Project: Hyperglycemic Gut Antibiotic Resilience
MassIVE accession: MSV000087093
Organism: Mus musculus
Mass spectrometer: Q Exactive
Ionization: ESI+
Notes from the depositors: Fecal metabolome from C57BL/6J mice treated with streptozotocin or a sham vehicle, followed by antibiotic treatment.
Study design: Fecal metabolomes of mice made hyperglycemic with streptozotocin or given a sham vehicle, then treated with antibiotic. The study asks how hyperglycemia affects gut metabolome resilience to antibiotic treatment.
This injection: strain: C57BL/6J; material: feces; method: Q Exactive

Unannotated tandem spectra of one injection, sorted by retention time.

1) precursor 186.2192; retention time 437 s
53.9150(210);
57.0693(1218);
59.9397(445);
74.0953(685);
75.0185(252);
100.9656(454);
115.9523(926);
116.9598(310);
118.9656(872);
119.9734(1041);
121.9645(739);
130.1573(2576);
133.9629(460);
134.9605(541);
162.9652(348);
186.2190(10000)

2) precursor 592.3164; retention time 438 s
108.0792(2239);
122.0946(2139);
138.0890(881);
167.0909(2423);
180.0993(3914);
181.1033(659);
220.1301(824);
227.1152(795);
241.1298(645);
271.1387(556);
273.1549(1648);
288.1435(558);
299.1339(6309);
300.1393(1824);
301.1501(10000);
302.1548(1969);
303.1672(624);
394.2064(1212);
466.2261(5903);
467.2336(6572);
468.2335(1039);
592.3162(8594)

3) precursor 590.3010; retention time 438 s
180.0991(1069);
211.1195(567);
227.1148(415);
239.1132(427);
297.1187(494);
298.1241(417);
299.1030(430);
299.1348(6460);
301.1501(633);
333.1767(721);
346.1837(417);
406.2066(561);
465.2180(1727);
466.2264(10000);
590.3010(758)

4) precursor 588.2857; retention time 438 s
59.9217(438);
152.8155(596);
180.0994(585);
238.1070(732);
250.0691(561);
297.1186(5620);
299.1345(1544);
311.3426(546);
404.1934(1015);
417.3993(592);
463.2025(639);
464.2111(10000);
466.2259(1312);
519.1097(708)

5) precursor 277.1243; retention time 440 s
91.0529(526);
105.0166(865);
111.0061(822);
115.0373(956);
129.0167(1364);
133.0477(2610);
139.0002(526);
157.0472(10000);
203.0891(631)

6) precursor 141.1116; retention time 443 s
57.9344(317);
58.0644(809);
59.9294(433);
69.0436(314);
71.0594(897);
73.0385(548);
85.0749(3022);
98.0700(2004);
112.0854(7437);
113.9619(436);
114.1455(317);
116.9704(2198);
117.9787(426);
118.9658(1276);
125.9175(325);
141.1114(10000)

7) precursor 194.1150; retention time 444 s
50.9552(514);
56.0487(739);
58.0644(2903);
67.9526(648);
85.0094(698);
107.0474(1847);
135.0419(9048);
194.1148(10000)

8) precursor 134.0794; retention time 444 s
56.0490(1647);
57.0330(3708);
86.0590(1514);
104.0691(1794);
116.0688(3169);
134.0793(10000)

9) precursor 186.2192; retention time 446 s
57.0691(831);
59.9399(421);
61.0788(269);
70.9156(218);
74.0952(551);
81.9635(230);
100.9656(668);
107.1268(295);
115.9522(896);
116.9500(638);
117.9677(352);
117.9778(376);
118.9660(1302);
119.9734(1172);
121.9651(364);
130.1570(1986);
132.9547(527);
133.9623(598);
151.1203(317);
186.2189(10000)

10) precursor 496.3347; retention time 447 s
57.0329(450);
57.0694(796);
60.0801(1655);
67.0533(514);
69.0690(484);
71.0720(506);
71.0846(644);
81.0689(808);
86.0952(4697);
95.0843(899);
98.9828(4067);
104.1055(10000);
124.9981(2559);
155.0082(3037);
173.0187(855);
184.0708(8726);
229.0438(643);
299.2542(950);
478.3221(763);
496.3328(3933)

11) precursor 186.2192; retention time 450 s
57.0693(840);
59.9399(453);
74.0953(765);
100.9662(349);
115.9522(404);
117.9574(312);
118.9658(1130);
119.9734(916);
121.9643(429);
130.1572(1766);
132.9549(490);
133.9624(479);
162.9657(453);
186.2190(10000)

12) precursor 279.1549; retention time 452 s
95.0477(442);
149.0212(3523);
173.0488(1189);
201.0434(4735);
219.0536(10000)

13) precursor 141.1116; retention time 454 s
56.9415(439);
58.0644(1161);
59.9296(398);
71.0594(1310);
73.0383(601);
85.0747(3613);
98.0698(2113);
112.0853(8364);
116.9702(2130);
118.9656(1083);
122.1376(370);
141.1114(10000)

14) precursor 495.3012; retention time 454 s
55.0537(590);
57.0328(928);
57.0693(494);
67.0534(933);
69.0690(709);
81.0686(1294);
83.0843(498);
95.0841(1212);
97.0998(472);
98.9827(10000);
109.0998(460);
155.0081(8584);
173.0184(1890);
229.0435(1962);
341.3000(851)

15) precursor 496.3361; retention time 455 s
55.0536(698);
57.0328(930);
57.0692(1214);
60.0801(837);
67.0534(850);
69.0689(972);
71.0845(819);
81.0687(1364);
83.0842(745);
86.0953(2546);
95.0842(1331);
98.9828(10000);
104.1054(5425);
109.1000(786);
124.9981(1475);
155.0081(7500);
173.0184(1578);
184.0707(5996);
229.0439(1460);
299.2535(1312);
342.3011(640);
496.3322(2360)

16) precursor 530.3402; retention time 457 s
57.0693(972);
85.0635(812);
91.0527(1504);
105.0682(852);
111.0789(743);
133.0993(10000);
149.0938(2052);
153.0889(863);
171.0991(1085);
189.1100(2043);
241.9607(474);
313.2699(1185);
337.1956(488);
362.9682(500)

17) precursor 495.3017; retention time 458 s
55.0537(576);
57.0328(932);
57.0693(665);
67.0533(854);
69.0690(515);
71.0845(591);
81.0688(1218);
83.0842(524);
95.0843(1277);
97.0997(547);
98.9828(9893);
109.0994(720);
155.0081(10000);
173.0187(2144);
229.0436(1652);
341.2985(1484)

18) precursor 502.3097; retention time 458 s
55.0540(631);
57.0692(1635);
67.0531(563);
69.0328(523);
69.0689(803);
79.0532(616);
81.0687(659);
83.0483(448);
85.0272(615);
85.0635(1473);
91.0529(3010);
93.0684(898);
111.0789(1121);
127.0736(649);
133.0992(10000);
141.8555(529);
149.0940(3354);
153.0894(823);
171.0992(2050);
189.1091(1626);
192.8900(429);
355.2428(544)

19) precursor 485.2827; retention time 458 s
57.0692(855);
71.0844(506);
91.0529(3816);
105.0683(810);
133.0992(10000);
313.2700(1569)

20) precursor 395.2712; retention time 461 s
106.8811(499);
150.1482(586);
286.1767(681);
395.2712(10000)

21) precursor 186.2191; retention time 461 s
52.0647(243);
57.0692(978);
58.9700(250);
59.9397(614);
60.0484(229);
74.0954(750);
100.9657(334);
115.9522(620);
116.9493(344);
116.9600(334);
117.9575(304);
118.9657(1256);
119.9733(1608);
121.9643(657);
127.0896(347);
128.9045(258);
130.1576(2168);
133.9627(539);
134.9610(401);
162.9651(448);
178.9730(338);
186.2189(10000)

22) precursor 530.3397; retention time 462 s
57.0692(871);
85.0632(812);
91.0528(1199);
93.0699(732);
105.0685(592);
133.0993(10000);
146.1663(658);
149.0941(2466);
171.0987(795);
189.1088(1497);
226.2831(682);
289.2877(685);
313.2697(950);
325.0126(718);
347.9828(660);
389.2889(730);
458.7448(707)

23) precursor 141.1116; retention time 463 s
56.9415(530);
58.0645(467);
59.9294(791);
62.0872(354);
71.0593(751);
73.0386(509);
85.0747(3452);
98.0698(1610);
100.1105(668);
112.0853(8511);
113.9616(428);
116.9700(2786);
118.9654(1506);
141.1112(10000)

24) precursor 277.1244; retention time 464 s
68.9961(641);
101.9087(540);
105.0166(1060);
115.0375(619);
129.0166(1295);
133.0476(3059);
148.0813(477);
157.0472(10000);
214.7764(541);
275.1380(516)

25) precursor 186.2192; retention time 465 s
57.0693(1014);
59.9397(205);
62.9283(230);
74.0953(504);
115.9525(591);
116.9501(273);
116.9700(255);
118.9654(859);
119.9732(493);
121.9642(495);
130.1576(1683);
133.9630(359);
134.9599(335);
162.9646(342);
186.2189(10000)

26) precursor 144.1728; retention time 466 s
57.0693(405);
62.9283(3699);
88.1107(404);
102.1260(533);
121.9644(10000);
144.1725(2150)

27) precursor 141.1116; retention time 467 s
58.0645(714);
59.9297(454);
71.0594(814);
73.0387(580);
85.0747(3645);
90.9668(396);
92.0929(427);
98.0699(1708);
100.0748(469);
100.1105(472);
112.0854(7974);
116.9701(1362);
118.9654(1229);
123.0528(345);
130.0644(356);
141.1114(10000)

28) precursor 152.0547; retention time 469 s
58.0644(783);
59.0724(791);
88.0031(952);
97.0081(600);
110.0334(961);
135.0279(1715);
152.0545(10000)

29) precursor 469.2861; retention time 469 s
57.0329(1432);
69.0690(627);
71.0845(752);
83.0843(691);
86.9513(544);
97.0996(757);
98.9828(10000);
111.1153(656);
151.8345(585);
155.0082(9819);
173.0185(1389);
229.0428(1936);
250.7651(605);
269.7980(630);
386.1900(649)

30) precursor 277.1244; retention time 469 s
63.0801(412);
88.0960(500);
105.0170(1133);
106.9753(467);
111.0061(680);
115.0750(465);
129.0164(1410);
133.0476(3164);
139.0006(711);
157.0473(10000);
181.7986(475);
203.0874(599);
267.7368(543)

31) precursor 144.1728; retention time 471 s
62.9283(3757);
88.1108(488);
102.1261(547);
121.9644(10000);
144.1725(1960)

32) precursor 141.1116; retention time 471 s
56.9417(334);
57.9341(322);
58.0645(793);
59.9298(634);
71.0594(1044);
85.0747(3184);
98.0698(1512);
100.0741(430);
112.0852(6982);
116.9701(2100);
118.9658(2015);
141.1114(10000)

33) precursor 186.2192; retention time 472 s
57.0693(1235);
74.0953(851);
115.9523(572);
116.9703(274);
117.9583(315);
117.9665(252);
118.9658(788);
119.9736(610);
121.9639(374);
130.1572(1680);
170.9313(256);
186.2189(10000)

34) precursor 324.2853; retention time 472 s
55.0539(450);
62.0593(10000);
67.0534(1495);
79.0531(437);
81.0686(1422);
93.0688(554);
95.0841(1121);
109.0999(477);
192.2111(403);
307.2582(517);
324.2847(1887)

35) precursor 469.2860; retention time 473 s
57.0328(773);
57.0691(1382);
61.9973(576);
69.0690(752);
80.0317(559);
83.0843(760);
97.0997(847);
98.9828(9980);
155.0080(10000);
173.0185(1885);
229.0437(1591);
244.1280(641);
429.1548(759)

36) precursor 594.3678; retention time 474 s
55.0538(510);
57.0693(1129);
67.0534(3821);
69.0690(470);
71.0844(735);
81.0688(1073);
83.0842(594);
95.0842(1246);
109.0998(3813);
111.1152(457);
173.1142(782);
453.3504(10000);
545.3669(461);
576.3538(857)

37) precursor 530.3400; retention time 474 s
57.0329(505);
57.0692(1276);
73.0273(557);
81.0686(697);
83.0476(430);
85.0274(514);
85.0636(1677);
91.0530(2050);
98.9832(518);
109.0631(503);
111.0788(751);
122.9066(436);
127.0733(1042);
133.0993(10000);
149.0941(3049);
153.0890(895);
171.0987(1703);
189.1090(1282);
214.2227(442);
313.2676(1097);
382.0093(529);
389.7677(497)

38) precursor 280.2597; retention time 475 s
55.0536(561);
67.0532(433);
69.0690(359);
81.0686(266);
95.0477(444);
95.0841(300);
98.0582(862);
173.0488(444);
174.0525(573);
201.0433(854);
202.0466(2580);
219.0537(2496);
220.0571(5121);
280.2592(10000)

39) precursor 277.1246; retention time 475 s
68.9963(878);
81.9924(484);
105.0170(1169);
111.0059(793);
115.0373(1279);
120.0234(508);
129.0165(1748);
133.0478(3083);
157.0473(10000);
204.2534(505)

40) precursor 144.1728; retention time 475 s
62.9283(3887);
88.1107(466);
102.1262(544);
103.9537(423);
121.9644(10000);
144.1727(2233)

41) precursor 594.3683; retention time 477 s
55.0536(586);
57.0692(1570);
67.0534(4050);
71.0480(488);
71.0846(1102);
81.0687(1348);
83.0845(473);
85.1000(750);
95.0842(846);
109.0995(3950);
198.1465(458);
299.2547(484);
453.3507(10000);
510.4450(416);
576.3542(621)

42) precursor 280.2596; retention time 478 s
55.0537(750);
57.0692(343);
67.0534(335);
69.0689(338);
70.0642(447);
95.0478(722);
96.0515(348);
98.0586(634);
109.0999(323);
173.0490(627);
174.0523(770);
201.0433(2041);
202.0466(4110);
202.9979(358);
219.0536(4031);
220.0570(7947);
280.2591(10000)

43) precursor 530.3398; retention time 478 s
55.0536(471);
57.0693(914);
67.0536(460);
69.0324(602);
69.0689(554);
79.0532(574);
81.0689(692);
85.0636(1473);
91.0527(1934);
93.0686(606);
105.0687(875);
111.0784(595);
127.0737(710);
133.0992(10000);
149.0941(2820);
153.0894(479);
171.0988(1302);
173.0379(458);
189.1094(1660);
313.2683(649)

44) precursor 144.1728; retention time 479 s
57.0693(594);
62.9283(3728);
88.1108(530);
102.1262(710);
121.9644(10000);
144.1726(2423)

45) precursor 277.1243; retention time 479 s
68.9962(614);
105.0167(566);
111.0064(558);
115.0379(494);
129.0166(1273);
133.0476(2676);
139.0010(713);
157.0473(10000);
203.0892(698)

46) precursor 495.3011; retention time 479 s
55.0537(724);
57.0328(1129);
57.0692(598);
67.0533(919);
69.0689(816);
71.0845(467);
81.0688(1359);
83.0842(510);
95.0841(1125);
97.0997(674);
98.9827(10000);
109.0996(654);
123.1147(440);
155.0082(9409);
173.0189(1898);
229.0435(1469);
341.2997(1375)

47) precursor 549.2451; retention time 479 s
57.0330(371);
61.0267(323);
69.0691(321);
94.0226(352);
211.9005(363);
391.1852(746);
405.2026(893);
421.2315(1205);
433.1974(975);
493.2547(734);
521.2481(1059);
549.2412(10000)

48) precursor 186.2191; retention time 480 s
57.0692(809);
74.0953(597);
82.0375(236);
83.9577(235);
102.8927(245);
114.1026(234);
115.9526(307);
116.9499(214);
118.9656(1024);
119.9734(490);
121.9643(635);
130.1575(1509);
132.9553(285);
134.9596(248);
186.2189(10000)

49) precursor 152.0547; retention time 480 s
54.9559(349);
58.0644(746);
59.0723(576);
72.9550(323);
88.0034(602);
110.0333(1678);
134.0586(461);
135.0282(1615);
144.1326(454);
152.0545(10000)

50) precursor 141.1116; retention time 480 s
58.0645(1085);
58.9717(409);
59.9297(428);
70.0641(579);
71.0590(902);
85.0749(3738);
98.0699(1799);
112.0853(8657);
116.9703(2008);
117.9775(388);
118.9657(1505);
141.1114(10000)

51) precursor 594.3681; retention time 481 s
55.0536(462);
57.0693(1285);
67.0534(3713);
69.0688(467);
71.0845(1090);
81.0687(1006);
83.0843(534);
85.0997(558);
95.0842(1493);
109.0994(2710);
173.1153(711);
180.1352(514);
198.1465(445);
201.9303(423);
453.3503(10000);
576.3575(807)

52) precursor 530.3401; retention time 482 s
57.0693(1129);
81.0687(558);
85.0271(611);
85.0634(1193);
91.0529(1259);
105.0684(696);
111.0789(1099);
127.0735(862);
133.0993(10000);
147.0784(491);
149.0939(2078);
153.0888(896);
171.0988(2103);
189.1093(2773);
337.1969(516);
485.2823(592)

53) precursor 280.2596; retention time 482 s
69.0689(641);
70.0639(455);
95.0476(412);
150.0244(434);
173.0484(930);
174.0512(900);
201.0435(2420);
202.0468(4668);
219.0534(5139);
220.0570(10000);
280.2591(8382)

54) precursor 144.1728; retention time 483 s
57.0692(424);
62.9283(3809);
88.1109(456);
102.1264(580);
121.9644(10000);
144.1726(2339)

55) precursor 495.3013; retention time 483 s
55.0536(428);
57.0329(839);
57.0694(461);
67.0533(1080);
69.0689(432);
81.0687(989);
83.0842(569);
95.0841(1198);
97.0997(482);
98.9828(9653);
109.0998(523);
155.0081(10000);
173.0182(1991);
229.0437(1256);
341.2994(1462)

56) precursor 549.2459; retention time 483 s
71.1026(620);
310.9993(725);
391.1869(831);
405.2021(894);
418.1808(660);
419.2160(849);
421.2282(905);
521.2433(1417);
547.0552(668);
549.2420(10000)

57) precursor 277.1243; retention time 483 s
105.0168(1113);
111.0062(525);
115.0370(630);
129.0163(1127);
133.0477(2573);
139.0010(815);
157.0108(484);
157.0474(10000);
165.9494(450);
172.0737(510);
203.0878(769)

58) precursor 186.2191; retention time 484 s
57.0692(1032);
59.9399(214);
74.0956(480);
75.9345(227);
113.1457(248);
115.9523(327);
116.9502(393);
117.9574(349);
118.9659(590);
119.9736(612);
121.9646(496);
130.1570(1682);
133.9632(276);
135.9562(266);
186.2189(10000)

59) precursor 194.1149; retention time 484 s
58.0645(2869);
74.9638(614);
95.0686(540);
100.1062(490);
107.0476(1498);
116.0151(563);
135.0421(10000);
194.1148(8398)

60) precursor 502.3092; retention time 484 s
55.0537(493);
57.0329(439);
57.0693(994);
69.0326(569);
69.0690(623);
79.0531(768);
81.0687(787);
85.0271(492);
85.0636(1166);
91.0529(2190);
105.0684(544);
109.0633(417);
111.0789(997);
127.0736(706);
133.0993(10000);
149.0940(2920);
153.0889(809);
171.0991(1594);
189.1094(1740)

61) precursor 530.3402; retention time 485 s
57.0693(875);
69.0689(469);
79.0531(450);
81.0687(427);
85.0635(1207);
91.0529(1586);
111.0788(674);
127.0735(714);
133.0992(10000);
149.0939(2405);
153.0887(673);
171.0990(1667);
189.1093(2196);
337.1952(529);
485.2822(630)

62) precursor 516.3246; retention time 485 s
55.0537(423);
57.0330(435);
57.0693(768);
69.0690(621);
71.0481(405);
79.0532(699);
81.0687(423);
85.0271(457);
85.0636(1167);
91.0529(1509);
111.0789(793);
127.0734(702);
133.0993(10000);
149.0940(2456);
153.0888(748);
171.0994(1489);
189.1095(2179);
337.1966(561);
485.2826(467)

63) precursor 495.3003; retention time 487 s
55.0538(493);
57.0330(1045);
57.0693(817);
67.0533(1072);
69.0690(474);
71.0846(597);
81.0686(959);
83.0844(575);
95.0839(1316);
97.1000(429);
98.9828(10000);
109.0995(512);
155.0082(9395);
173.0185(2368);
229.0442(1788);
341.3004(1088)
